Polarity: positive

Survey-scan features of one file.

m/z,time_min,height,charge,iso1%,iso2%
627.518,16.97,3.4e1,-,-,-
419.287,16.97,2.3e1,-,-,-
542.528,16.97,1.9e1,-,-,-
975.455,16.98,2.5e1,-,-,-
821.473,16.98,2.3e1,-,-,-
643.548,16.98,2.2e1,-,-,-
500.482,16.98,1.7e1,-,-,-
282.266,16.99,4.7e1,-,-,-
226.173,16.99,4.1e1,-,-,-
249.162,16.99,3.0e1,-,-,-
673.614,16.99,1.7e1,-,-,-
374.288,17.00,7.8e1,-,-,-
284.174,17.00,7.5e1,-,-,-
342.036,17.00,5.1e1,-,-,-
193.156,17.00,4.7e1,-,-,-
254.244,17.00,4.2e1,-,-,-
342.165,17.00,3.6e1,-,-,-
240.223,17.00,2.7e1,-,-,-
691.479,17.00,1.7e1,-,-,-
211.166,17.01,3.9e1,-,-,-
563.482,17.01,3.8e1,-,-,-
558.448,17.01,2.1e1,-,-,-
173.132,17.01,2.0e1,-,-,-
649.604,17.01,8.0e1,-,-,-
304.293,17.01,2.7e1,-,-,-
248.157,17.01,2.5e1,-,-,-
557.431,17.01,2.0e1,-,-,-
1027.472,17.02,6.8e1,-,-,-
688.627,17.02,4.8e1,-,-,-
642.551,17.02,3.2e1,-,-,-
645.556,17.02,2.4e1,-,-,-
1024.584,17.02,1.6e1,-,-,-
585.451,17.03,3.3e1,-,-,-
928.498,17.03,3.2e1,-,-,-
496.449,17.03,2.5e1,-,-,-
149.029,17.03,1.3e1,-,-,-
962.498,17.04,5.4e1,-,-,-
567.318,17.04,2.1e1,-,-,-
545.459,17.04,1.8e1,-,-,-
702.636,17.05,4.4e1,-,-,-
515.337,17.05,2.1e1,-,-,-
566.520,17.06,7.4e1,-,-,-
508.449,17.06,3.0e1,-,-,-
569.556,17.06,2.4e1,-,-,-
673.583,17.06,2.3e1,-,-,-
413.241,17.06,6.7e1,-,-,-
576.500,17.06,6.3e1,-,-,-
550.496,17.06,6.3e1,-,-,-
652.624,17.06,5.7e1,-,-,-
588.507,17.06,5.4e1,-,-,-
522.469,17.06,4.6e1,-,-,-
651.621,17.06,3.6e1,-,-,-
674.605,17.07,7.0e1,-,-,-
638.593,17.07,6.2e1,-,-,-
633.571,17.07,4.3e1,-,-,-
629.524,17.07,3.9e1,-,-,-
687.603,17.07,3.1e1,-,-,-
654.540,17.07,2.9e1,-,-,-
859.548,17.07,2.8e1,-,-,-
186.146,17.07,2.0e1,-,-,-
590.514,17.08,6.9e1,-,-,-
607.552,17.08,4.9e1,-,-,-
526.492,17.08,4.5e1,-,-,-
546.460,17.08,3.7e1,-,-,-
731.657,17.08,2.4e1,-,-,-
505.399,17.08,2.0e1,-,-,-
564.508,17.09,7.3e1,-,-,-
602.511,17.09,6.0e1,-,-,-
644.561,17.09,6.0e1,-,-,-
551.486,17.09,4.2e1,-,-,-
603.524,17.09,3.8e1,-,-,-
518.435,17.09,2.7e1,-,-,-
511.460,17.09,1.9e1,-,-,-
736.490,17.09,1.4e1,-,-,-
534.462,17.10,4.5e1,-,-,-
704.647,17.10,4.1e1,-,-,-
583.563,17.10,3.6e1,-,-,-
714.629,17.10,3.4e1,-,-,-
547.456,17.10,2.8e1,-,-,-
539.509,17.10,2.6e1,-,-,-
484.454,17.10,2.1e1,-,-,-
692.626,17.11,6.1e1,-,-,-
656.557,17.11,4.7e1,-,-,-
600.504,17.11,4.5e1,-,-,-
700.622,17.11,4.1e1,-,-,-
651.613,17.11,3.7e1,-,-,-
665.635,17.11,3.4e1,-,-,-
707.652,17.11,2.9e1,-,-,-
655.548,17.11,2.4e1,-,-,-
854.374,17.11,2.3e1,-,-,-
721.667,17.11,2.1e1,-,-,-
662.600,17.12,7.2e1,-,-,-
605.527,17.12,5.7e1,-,-,-
273.159,17.12,4.8e1,-,-,-
487.332,17.12,3.0e1,-,-,-
555.530,17.12,2.9e1,-,-,-
568.542,17.12,7.6e1,-,-,-
664.620,17.12,7.1e1,-,-,-
538.496,17.12,6.9e1,-,-,-
709.463,17.12,5.8e1,-,-,-
688.621,17.12,5.4e1,-,-,-
693.645,17.12,3.7e1,-,-,-
275.159,17.12,1.8e1,-,-,-
694.452,17.13,5.8e1,-,-,-
609.568,17.13,5.4e1,-,-,-
567.523,17.13,5.1e1,-,-,-
512.472,17.13,3.6e1,-,-,-
508.456,17.13,2.9e1,-,-,-
535.461,17.13,2.7e1,-,-,-
540.513,17.14,7.0e1,1,31,-
660.594,17.14,6.3e1,-,-,-
686.158,17.14,4.3e1,-,-,-
401.918,17.14,2.6e1,-,-,-
738.618,17.14,1.5e1,-,-,-
601.493,17.15,4.8e1,-,-,-
615.508,17.15,3.8e1,-,-,-
556.538,17.15,3.2e1,-,-,-
585.469,17.15,2.7e1,-,-,-
699.176,17.15,2.6e1,-,-,-
575.370,17.15,2.3e1,-,-,-
498.871,17.15,2.2e1,-,-,-
326.860,17.15,2.1e1,-,-,-
605.865,17.15,1.4e1,-,-,-
638.608,17.16,6.9e1,-,-,-
413.243,17.16,6.5e1,-,-,-
690.623,17.16,6.1e1,-,-,-
621.563,17.16,6.0e1,-,-,-
658.569,17.16,5.5e1,-,-,-
565.498,17.16,4.8e1,-,-,-
934.459,17.16,4.3e1,-,-,-
615.518,17.16,3.7e1,-,-,-
597.573,17.16,3.5e1,-,-,-
496.447,17.16,3.1e1,-,-,-
700.169,17.16,2.5e1,-,-,-
699.609,17.16,1.7e1,-,-,-
624.596,17.17,7.8e1,-,-,-
685.151,17.17,5.1e1,-,-,-
611.577,17.17,3.5e1,-,-,-
696.582,17.17,3.5e1,-,-,-
698.170,17.17,3.3e1,-,-,-
587.481,17.17,3.3e1,-,-,-
304.962,17.17,3.1e1,-,-,-
498.477,17.17,3.0e1,-,-,-
556.431,17.17,2.4e1,-,-,-
527.503,17.17,2.3e1,-,-,-
545.446,17.17,2.3e1,-,-,-
860.540,17.17,1.9e1,-,-,-
518.423,17.17,1.8e1,-,-,-
713.622,17.17,1.8e1,-,-,-
574.494,17.17,5.6e1,-,-,-
678.641,17.17,5.2e1,-,-,-
645.563,17.17,4.7e1,-,-,-
443.297,17.17,4.6e1,-,-,-
670.573,17.17,3.8e1,-,-,-
689.104,17.17,3.6e1,-,-,-
102.132,17.17,3.5e1,-,-,-
519.427,17.17,2.6e1,-,-,-
508.906,17.17,2.4e1,-,-,-
733.690,17.17,1.5e1,-,-,-
674.611,17.18,6.7e1,-,-,-
548.477,17.18,6.1e1,-,-,-
588.498,17.18,5.5e1,-,-,-
577.500,17.18,5.3e1,-,-,-
700.607,17.18,5.2e1,-,-,-
420.303,17.18,4.5e1,-,-,-
539.497,17.18,3.7e1,-,-,-
217.103,17.18,2.9e1,-,-,-
229.135,17.18,2.9e1,-,-,-
506.442,17.18,2.8e1,-,-,-
102.093,17.18,2.7e1,-,-,-
576.508,17.19,7.6e1,-,-,-
565.510,17.19,5.7e1,-,-,-
617.531,17.19,4.9e1,-,-,-
629.524,17.19,4.2e1,-,-,-
669.576,17.19,2.7e1,-,-,-
690.122,17.19,2.5e1,-,-,-
619.408,17.19,2.5e1,-,-,-
741.678,17.19,1.6e1,-,-,-
652.616,17.20,6.8e1,-,-,-
680.633,17.20,5.5e1,-,-,-
628.527,17.20,4.8e1,-,-,-
625.599,17.20,3.9e1,-,-,-
731.642,17.20,2.0e1,-,-,-
637.589,17.21,5.1e1,-,-,-
273.163,17.21,5.0e1,-,-,-
492.422,17.21,2.9e1,-,-,-
712.622,17.21,2.9e1,-,-,-
197.973,17.21,1.6e1,-,-,-
642.545,17.22,5.6e1,-,-,-
649.603,17.22,5.0e1,-,-,-
560.472,17.22,4.8e1,-,-,-
639.616,17.22,3.4e1,-,-,-
482.426,17.22,2.4e1,-,-,-
726.622,17.22,2.4e1,-,-,-
674.602,17.23,7.4e1,-,-,-
630.545,17.23,6.8e1,-,-,-
550.489,17.23,6.6e1,-,-,-
595.549,17.23,5.9e1,-,-,-
443.302,17.23,5.4e1,-,-,-
686.603,17.23,5.0e1,-,-,-
